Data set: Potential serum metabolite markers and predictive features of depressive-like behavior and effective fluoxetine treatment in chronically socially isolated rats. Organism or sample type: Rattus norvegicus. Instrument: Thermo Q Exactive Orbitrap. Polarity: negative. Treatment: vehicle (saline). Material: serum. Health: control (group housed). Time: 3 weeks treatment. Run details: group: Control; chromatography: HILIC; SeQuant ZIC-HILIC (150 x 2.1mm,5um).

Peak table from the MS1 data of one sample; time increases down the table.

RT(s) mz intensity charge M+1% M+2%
444 141.8692 4.1e4 - - -
444 353.0878 3.7e4 - - -
444 221.0127 3.5e4 - - -
444 200.9870 3.5e4 - - -
444 269.0877 2.8e4 - - -
444 364.1073 2.4e4 - - -
444 127.0162 2.4e4 - - -
444 214.8806 2.2e4 - - -
444 138.8614 2.1e4 - - -
444 132.0678 2.0e4 - - -
444 159.8796 1.7e4 - - -
444 164.8919 1.6e4 - - -
444 193.8161 1.6e4 - - -
444 277.0735 1.6e4 - - -
444 266.0962 1.3e4 - - -
444 168.8372 1.1e4 - - -
444 229.9374 1.1e4 - - -
444 121.0421 8.9e3 - - -
448 231.9319 1.9e5 - - -
448 164.0398 9.8e4 - - -
448 164.8370 8.6e4 - - -
448 127.0890 7.0e4 - - -
448 255.8222 6.5e4 - - -
448 257.8193 5.7e4 - - -
448 143.8662 2.3e4 - - -
448 170.8342 1.7e4 - - -
448 217.0834 1.7e4 - - -
448 125.8744 1.7e4 - - -
448 204.0519 1.5e4 - - -
448 229.9526 1.5e4 - - -
448 110.0625 1.4e4 - - -
448 102.9579 1.2e4 - - -
448 129.9770 1.0e4 - - -
451 205.9971 3.6e5 - - -
451 429.0825 3.0e5 - - -
451 418.0272 2.8e5 - - -
451 78.9187 2.5e5 - - -
451 80.9167 2.5e5 - - -
451 178.8161 2.2e5 - - -
451 810.5292 2.1e5 1 50 -
451 401.0005 1.7e5 - - -
451 176.8182 1.5e5 - - -
451 430.0271 1.4e5 - - -
451 321.0436 1.3e5 - - -
451 413.0004 1.0e5 - - -
451 66.0097 9.8e4 - - -
451 288.6195 9.8e4 - - -
451 144.0314 8.4e4 - - -
451 287.6116 4.8e4 - - -
451 200.9952 4.1e4 - - -
451 79.9569 3.0e4 - - -
451 144.1041 2.4e4 - - -
451 194.9977 2.1e4 - - -
451 483.2515 2.0e4 - - -
451 215.0026 1.9e4 - - -
451 144.9605 1.8e4 - - -
451 166.0247 1.4e4 - - -
454 252.0430 4.1e5 - - -
454 206.7896 3.0e5 - - -
454 347.0377 2.2e5 - - -
454 434.9461 9.2e4 - - -
454 253.0505 8.6e4 - - -
454 201.8224 8.3e4 - - -
454 294.0652 5.5e4 - - -
454 481.2360 3.3e4 - - -
454 110.0009 1.2e4 - - -
457 327.6594 3.4e5 - - -
457 248.7410 3.4e5 - - -
457 252.0547 3.1e5 - - -
457 196.0291 2.2e5 - - -
457 335.6503 9.3e4 - - -
457 435.2532 6.5e4 - - -
457 199.8242 4.3e4 - - -
457 186.9443 4.3e4 - - -
457 288.9751 4.1e4 - - -
457 231.0624 3.0e4 - - -
457 788.5448 2.5e4 - - -
457 99.0461 1.9e4 - - -
461 92.0351 4.5e5 - - -
461 513.1618 3.6e5 1 23 82
461 220.7672 3.4e5 - - -
461 369.0826 3.4e5 - - -
461 537.1621 2.6e5 1 27 101
461 390.0228 1.4e5 - - -
461 277.7577 1.2e5 - - -
461 392.0207 1.2e5 - - -
461 409.2360 1.1e5 - - -
461 265.0927 1.0e5 - - -
461 306.6780 9.9e4 - - -
461 173.0099 8.9e4 - - -
461 126.0321 8.2e4 - - -
461 267.8503 7.2e4 - - -
461 275.7600 7.2e4 - - -
461 265.8522 6.7e4 - - -
461 253.0017 5.9e4 - - -
461 184.9462 5.7e4 - - -
461 228.9720 5.5e4 - - -
461 251.0038 5.4e4 - - -
461 224.8495 4.4e4 - - -
461 161.0102 4.2e4 - - -
461 148.9053 4.0e4 - - -
461 437.2672 2.8e4 - - -
461 84.9911 2.1e4 - - -
461 152.9955 1.8e4 - - -
461 198.9618 1.4e4 - - -
461 78.9575 1.3e4 - - -
464 391.6666 4.8e5 - - -
464 261.0073 4.3e5 - - -
464 124.9256 3.2e5 - - -
464 184.8236 3.0e5 - - -
464 258.9821 2.8e5 1 8 98
464 126.9236 2.8e5 - - -
464 180.8279 2.7e5 - - -
464 387.6710 2.2e5 - - -
464 393.6643 1.7e5 - - -
464 304.6801 1.5e5 - - -
464 302.6819 1.5e5 - - -
464 553.1017 1.3e5 - - -
464 345.0189 1.1e5 - - -
464 290.6952 1.1e5 - - -
464 347.0168 1.1e5 - - -
464 249.0076 9.8e4 - - -
464 178.8449 9.7e4 - - -
464 180.8430 9.3e4 - - -
464 303.6810 8.4e4 - - -
464 343.7213 4.8e4 - - -
464 374.0644 4.4e4 - - -
464 305.6792 4.4e4 - - -
464 372.0660 4.2e4 - - -
464 396.0367 1.7e4 - - -
467 226.7614 1.3e5 - - -
467 345.7189 1.2e5 - - -
467 393.0203 7.5e4 - - -
467 146.9075 4.9e4 - - -
467 308.6758 4.3e4 - - -
467 230.9700 4.2e4 - - -
467 100.0049 3.1e4 - - -
470 287.0078 2.6e5 - - -
470 365.1353 1.8e5 - - -
470 417.9969 6.9e4 - - -
470 415.9986 5.6e4 - - -
470 301.7698 5.2e4 - - -
470 193.0360 5.1e4 - - -
470 434.0218 4.3e4 - - -
470 167.0030 2.0e4 - - -
470 203.8203 1.9e4 - - -
474 178.8160 3.4e5 - - -
474 170.9978 3.4e5 - - -
474 187.0385 1.8e5 - - -
474 207.9946 1.5e5 - - -
474 162.9834 6.2e4 - - -
474 416.9953 5.1e4 - - -
474 337.0390 3.7e4 - - -
474 115.0161 1.1e4 - - -
477 526.2937 3.5e5 - - -
477 126.9372 2.9e5 - - -
477 528.3096 2.1e5 - - -
477 118.9053 1.8e5 - - -
477 176.8180 1.7e5 - - -
477 180.8138 1.5e5 - - -
477 160.0412 1.4e5 - - -
477 155.8752 1.1e5 - - -
477 66.0097 9.1e4 - - -
477 125.9921 8.8e4 - - -
477 89.0025 8.4e4 - - -
477 83.0254 7.9e4 - - -
477 178.8812 7.8e4 - - -
477 144.1039 6.9e4 - - -
477 188.0934 6.5e4 - - -
477 187.0426 5.9e4 - - -
477 94.9815 5.6e4 - - -
477 313.0926 5.6e4 - - -
477 73.0296 5.4e4 - - -
477 508.3406 5.3e4 - - -
477 162.8949 4.8e4 - - -
477 122.9770 4.8e4 - - -
477 160.8978 4.4e4 - - -
477 93.0101 4.3e4 - - -
477 257.8192 3.4e4 - - -
477 138.0208 3.2e4 - - -
477 182.8112 2.6e4 - - -
477 203.0376 2.0e4 - - -
477 118.0172 1.7e4 - - -
477 118.0060 1.5e4 - - -
477 77.0157 1.1e4 - - -
481 346.0810 4.3e5 - - -
481 597.3046 4.0e5 1 29 -
481 75.0089 2.1e5 - - -
481 145.0153 2.0e5 1 5 -
481 504.3095 1.9e5 - - -
481 230.9970 1.9e5 1 9 -
481 494.3246 1.9e5 - - -
481 239.0774 1.6e5 - - -
481 506.3247 1.4e5 - - -
481 283.2633 8.4e4 - - -
481 151.0410 7.0e4 - - -
481 152.9873 4.9e4 - - -
481 645.3049 4.3e4 - - -
481 399.0680 3.3e4 - - -
481 163.0622 3.3e4 - - -
